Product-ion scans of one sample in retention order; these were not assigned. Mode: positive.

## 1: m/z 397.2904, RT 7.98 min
strong (>30%): 149.0232 155.0305 173.0421 256.9622 285.1687 380.3311
medium (5-30%): 71.0894 88.1138 101.0586 107.0844 150.0256 173.0983 216.9446 261.1586 262.1517 267.1732 274.9704 303.1703 380.2182

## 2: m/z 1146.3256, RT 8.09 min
strong (>30%): 1146.3262
medium (5-30%): 355.0694 371.1006 429.0893 445.1183 1111.2760
weak (<5%): 221.0862 281.0480 295.1061 297.0875 299.0583 341.0208 415.0439 503.1116 519.1302 577.1203 741.1981 873.1896 1095.2623 1095.2775 1111.3202 1142.6240

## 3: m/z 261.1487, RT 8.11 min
strong (>30%): 98.9770 99.9783 141.0045
medium (5-30%): 71.9535 81.0798 116.9921 140.0014 141.0332 159.0355 159.9984 160.0400 178.0031 200.9711 201.0005 201.0185 201.0676

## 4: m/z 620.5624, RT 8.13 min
strong (>30%): 230.2469 620.5557
medium (5-30%): 88.1124 330.9722 525.2133 555.2479

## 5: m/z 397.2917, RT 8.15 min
strong (>30%): 149.0236 150.0281 173.0408 380.2099
medium (5-30%): 55.0565 57.0744 71.0863 114.1356 155.0305 216.9487 232.9463 256.9657 276.9468 285.1738 334.9312 337.1381 337.2029 338.9741 379.3147 380.2842

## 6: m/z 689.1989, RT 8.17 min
strong (>30%): 629.4468 689.1974
medium (5-30%): 344.0137 432.0947
weak (<5%): 335.1598 343.0194 431.0936 433.0794 630.4524 647.4603

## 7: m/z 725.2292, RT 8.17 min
strong (>30%): 725.2292
medium (5-30%): 59.0620 195.0365
weak (<5%): 59.0863 413.2615 603.1177

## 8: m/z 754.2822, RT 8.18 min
strong (>30%): 88.1128 754.2748
medium (5-30%): 737.5622
weak (<5%): 693.1220

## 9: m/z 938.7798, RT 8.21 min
strong (>30%): 391.2852 475.4147 548.5045
medium (5-30%): 149.0231 279.1593 419.3524 531.4776 938.7803
weak (<5%): 167.0339

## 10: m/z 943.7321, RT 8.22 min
strong (>30%): 413.2668 553.4590 943.7319

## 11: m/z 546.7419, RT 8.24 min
strong (>30%): 133.0899 276.1690 427.3060 473.4066 529.3683 529.4357
medium (5-30%): 102.1279 107.0525 143.0157 163.1290 259.1624 291.2318 371.2452 385.2605 399.2730 419.3539 426.8760 427.3179 475.4048 487.0461 537.4870

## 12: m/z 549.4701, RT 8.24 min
strong (>30%): 149.0605 167.0709 419.3521 420.3563 476.4182
medium (5-30%): 107.0504 108.0533 150.0634 163.1122 164.1154 168.0738 205.1226 475.4153 532.4808
weak (<5%): 219.1746

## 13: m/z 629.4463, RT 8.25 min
strong (>30%): 629.4482
medium (5-30%): 317.1408 383.3180 384.3204 411.3484 412.3497 439.3773 440.3810 467.4028 468.4121
weak (<5%): 183.1777 297.0807 335.1493 355.0580 356.0690 371.1011 372.1204 569.4191 594.1671

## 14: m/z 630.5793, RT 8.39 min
strong (>30%): 102.1285 630.5742
medium (5-30%): 100.1134 356.2847 357.2908 384.3174 413.3549 525.4894 613.4608
weak (<5%): 89.0619 243.2416 355.2893 383.3089 385.3203 412.3586 440.3875 468.4140 469.3559 469.4147 497.4607 525.4684 628.5479

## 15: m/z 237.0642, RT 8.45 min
strong (>30%): 98.9766 116.9698 158.9968 159.0349 195.0367
medium (5-30%): 116.9858 154.9805 177.0073 177.0420 219.0138 219.0524
weak (<5%): 54.9886

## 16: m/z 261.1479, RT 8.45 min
strong (>30%): 98.9756 99.9800
medium (5-30%): 140.0017 141.0045 141.0394 158.9965 159.0480 159.9959 160.0365 178.0078 200.0199 201.0226 201.0426 201.0660 226.1794

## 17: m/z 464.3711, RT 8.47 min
strong (>30%): 74.0979 88.1128 149.0246 167.0331 341.0170 343.0112 343.0261 429.0976 447.1190
medium (5-30%): 74.1080 191.0928 207.0920 223.0661 341.0378 431.1012

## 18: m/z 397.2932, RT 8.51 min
strong (>30%): 149.0226 150.0264 155.0324 173.0381 285.1680 379.2951
medium (5-30%): 71.0928 101.0576 150.0336 216.9588 234.9570 249.0781 256.9661 256.9774 267.9717 276.9336 303.1806 336.9966 337.0919 337.2848 338.9757 380.3197

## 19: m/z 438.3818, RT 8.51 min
strong (>30%): 239.1496 421.3512 438.3788
medium (5-30%): 88.1139 89.0588 133.0873 149.0227 173.0433 177.1115 235.1127 239.1668 247.9745 403.2474 415.3080
weak (<5%): 127.1146 187.9226 256.9652

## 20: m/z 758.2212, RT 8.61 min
strong (>30%): 758.2216
medium (5-30%): 281.0515 341.0178 355.0699 415.0361 429.0892 503.1076
weak (<5%): 147.0658 149.0449 207.0318 221.0844 225.0433 266.9993 295.1025 299.0621 326.9659 359.0280 475.0025 741.1910

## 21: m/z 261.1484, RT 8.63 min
strong (>30%): 98.9764 99.9794
medium (5-30%): 117.9894 140.0011 140.9613 140.9990 141.0389 158.0219 158.9949 159.0332 159.9958 160.0015 160.0360 177.0056 201.0312 201.0664 201.0927 201.1043 201.1178
weak (<5%): 183.1076

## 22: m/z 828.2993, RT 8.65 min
strong (>30%): 88.1130 828.3033
weak (<5%): 768.3928

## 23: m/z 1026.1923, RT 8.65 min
strong (>30%): 905.0645 993.1395 1026.1888
medium (5-30%): 742.9771 816.9870 831.0403 1009.1721
weak (<5%): 221.0832 400.9794 534.9727 594.9452 608.9702 608.9836 668.9570 728.8971 728.9302 905.0217 919.1105 1009.1964

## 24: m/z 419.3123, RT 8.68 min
strong (>30%): 149.0236 419.3134
medium (5-30%): 57.0753 71.0853 71.0901 127.1448 167.0322 185.1392 275.0191 275.1611 293.1751 298.9361 358.9421 374.9835 376.9964 402.3409
weak (<5%): 85.1003 298.8927

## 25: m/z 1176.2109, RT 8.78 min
strong (>30%): 965.0273 1053.1029 1069.1349 1176.2096
medium (5-30%): 876.9619 891.0043 1141.1793 1159.1857
weak (<5%): 221.0824 668.9567 742.9724 788.8879 802.9462

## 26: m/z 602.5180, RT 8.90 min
strong (>30%): 88.1134 602.5162
weak (<5%): 483.3585 567.5208

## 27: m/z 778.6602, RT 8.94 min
strong (>30%): 743.6205 778.6606
medium (5-30%): 221.0477 237.0407 461.2881 473.3267 479.3017 489.3310 491.3408 507.3371 725.6144 731.5964 760.6610 761.6328
weak (<5%): 225.0085

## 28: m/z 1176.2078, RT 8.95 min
strong (>30%): 965.0330 1053.0892 1053.1267 1069.1399 1176.2104
medium (5-30%): 742.9780 757.0339 802.9587 876.9772 891.0201 965.0828 1069.0925 1141.1696 1141.1846 1159.1792 1159.2147
weak (<5%): 876.9299 877.0075 1088.9423

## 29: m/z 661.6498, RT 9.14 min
strong (>30%): 626.6127
medium (5-30%): 346.3351 360.3528 661.6457

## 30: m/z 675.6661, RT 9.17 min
strong (>30%): 640.6289
medium (5-30%): 360.3531 675.6680

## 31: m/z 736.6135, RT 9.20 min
strong (>30%): 449.2924 701.5715 719.5866 736.6084
medium (5-30%): 179.0012 194.9960 210.9884 431.2851 465.2936 719.4686
weak (<5%): 447.2717 703.5588

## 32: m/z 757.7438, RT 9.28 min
strong (>30%): 100.1126 697.5904 757.7428
medium (5-30%): 337.2416 338.2446 355.2520 356.2572 696.5856 715.6077

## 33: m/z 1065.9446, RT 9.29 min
strong (>30%): 391.2845 640.6279
medium (5-30%): 149.0233 279.1579 360.3523 675.6649 1065.9387
weak (<5%): 658.6375

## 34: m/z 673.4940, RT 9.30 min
strong (>30%): 638.6156
medium (5-30%): 358.3370

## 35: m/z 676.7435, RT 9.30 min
strong (>30%): 641.6309
medium (5-30%): 360.3534 361.3571
weak (<5%): 659.6431

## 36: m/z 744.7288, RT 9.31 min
strong (>30%): 88.1129 360.3533 361.3584 641.6353 744.7349
medium (5-30%): 350.2029 640.6194 640.6382
weak (<5%): 281.2914

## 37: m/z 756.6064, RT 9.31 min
strong (>30%): 696.5845 756.6059
medium (5-30%): 337.2415 355.2527
weak (<5%): 397.2906 714.5948

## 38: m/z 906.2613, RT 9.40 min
strong (>30%): 906.2581
medium (5-30%): 341.0180 355.0704 429.0889
weak (<5%): 221.0845 281.0516 295.1025 299.0620 359.0289 415.0369 503.1071 889.2315

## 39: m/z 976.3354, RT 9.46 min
strong (>30%): 976.3357
medium (5-30%): 88.1136
weak (<5%): 911.4790 914.5065 916.1761 932.4517

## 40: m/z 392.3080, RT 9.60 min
strong (>30%): 149.0236 150.0267
medium (5-30%): 167.0338 168.0382 280.1636

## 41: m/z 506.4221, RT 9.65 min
strong (>30%): 88.1145 116.1442 506.4192
medium (5-30%): 102.1294 486.3875 489.2273 489.2820

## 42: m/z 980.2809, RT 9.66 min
strong (>30%): 980.2771
medium (5-30%): 281.0510 355.0700 429.0884 503.1073 963.7246
weak (<5%): 147.0656 207.0322 221.0835 291.2310 295.1035 299.0608 341.0179 359.0278 369.1215 415.0365 655.4904 963.2507 977.1220

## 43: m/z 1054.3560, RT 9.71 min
strong (>30%): 1054.3582
medium (5-30%): 88.1128
weak (<5%): 89.1158 90.0906

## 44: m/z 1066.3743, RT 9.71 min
strong (>30%): 1066.3751
medium (5-30%): 102.1283 391.2862 910.3895
weak (<5%): 100.1149 103.1311

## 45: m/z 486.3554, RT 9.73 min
strong (>30%): 88.1130 486.3589
medium (5-30%): 322.0131 366.1440 383.9890 423.9959 426.0313 426.1580 451.3555 469.1888 469.4449
weak (<5%): 102.1291 217.9596 235.9765 247.7699 305.9317 360.9744 399.2473 399.9492 451.2476 451.4170 469.2813

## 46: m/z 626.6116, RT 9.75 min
strong (>30%): 353.3404 507.5109 626.6088
medium (5-30%): 381.3700 459.3184 549.5535 591.5958
weak (<5%): 97.1038 257.2475 355.0605 367.3531 521.5306 591.5039 591.5225 591.6204 609.3845 609.4382

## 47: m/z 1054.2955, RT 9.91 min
strong (>30%): 1054.2954
medium (5-30%): 281.0511 355.0701 429.0888 503.1073
weak (<5%): 207.0322 221.0842 295.1032 299.0616 341.0179 369.1208 415.0356 577.1251 1037.2673 1050.9084

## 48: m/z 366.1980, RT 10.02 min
strong (>30%): 88.1125 279.0937
medium (5-30%): 201.0484 295.2288 331.2708 349.2554 349.2960 366.1980

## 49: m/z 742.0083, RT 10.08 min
strong (>30%): 742.0052
medium (5-30%): 577.8511 659.9266
weak (<5%): 576.8481

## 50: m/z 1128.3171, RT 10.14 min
strong (>30%): 1128.3125
medium (5-30%): 355.0702 429.0887 503.1073
weak (<5%): 207.0316 221.0843 281.0509 295.1030 299.0618 341.0178 369.1206 415.0362 577.1248 651.1447 1095.2561 1111.2888 1124.6917

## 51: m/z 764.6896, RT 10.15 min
strong (>30%): 579.5350 764.6909
medium (5-30%): 88.1134 102.1285
weak (<5%): 184.0734

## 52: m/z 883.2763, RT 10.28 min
strong (>30%): 883.2749
medium (5-30%): 578.8140 579.8229 580.8260 610.8735 611.8757
weak (<5%): 577.8155 581.8284 581.8513 611.8455 612.8783 612.9052 613.8802 823.4978 880.4465

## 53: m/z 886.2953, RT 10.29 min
strong (>30%): 581.8342 886.2940
medium (5-30%): 613.8912
weak (<5%): 580.8297 582.8320 612.8860 614.8939

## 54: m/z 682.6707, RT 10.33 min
strong (>30%): 409.4029 563.5757 665.4585 682.6724
medium (5-30%): 353.3350 367.3575 381.3689 395.3849 423.4235 496.2610 497.2729 521.4605 552.3331 553.3397 579.5422 608.3741 609.3935 647.6717 665.5630 665.6428

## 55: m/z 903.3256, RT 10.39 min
strong (>30%): 598.8668 903.3268
medium (5-30%): 597.8622 613.8932 614.8958
weak (<5%): 599.8696

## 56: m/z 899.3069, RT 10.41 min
strong (>30%): 899.3071
medium (5-30%): 594.8454 595.8506 596.8570 610.8752 611.8761
weak (<5%): 597.8558 597.8801 598.8614 609.8596 610.9005 612.8831 612.9074 613.8692

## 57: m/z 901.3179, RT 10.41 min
strong (>30%): 596.8572 901.3185
medium (5-30%): 597.8660 612.8862 613.8900
weak (<5%): 595.8488 611.8671 614.9045 898.4127

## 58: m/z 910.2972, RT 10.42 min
strong (>30%): 910.2993
medium (5-30%): 605.8411 606.8450 607.8545 608.8627 609.8634 610.8714 611.8773
weak (<5%): 604.8386 612.8737 612.8936 613.8972

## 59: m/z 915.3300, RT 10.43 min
strong (>30%): 610.8726 611.8793 612.8853 915.3315
medium (5-30%): 609.8646 613.8911
weak (<5%): 614.8922

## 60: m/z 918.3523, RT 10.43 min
strong (>30%): 612.8845 613.8898 614.8981 918.3484
medium (5-30%): 611.9094 615.5148 615.8945 915.4024

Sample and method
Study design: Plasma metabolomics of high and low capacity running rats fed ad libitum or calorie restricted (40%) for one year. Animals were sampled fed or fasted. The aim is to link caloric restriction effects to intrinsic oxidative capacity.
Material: lipid standards
Method: reversed phase LC-QTOF
Run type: standard
Dataset: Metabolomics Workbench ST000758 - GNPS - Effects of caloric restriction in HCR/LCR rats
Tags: Metabolomics Workbench, ST000758, MS analysis
MassIVE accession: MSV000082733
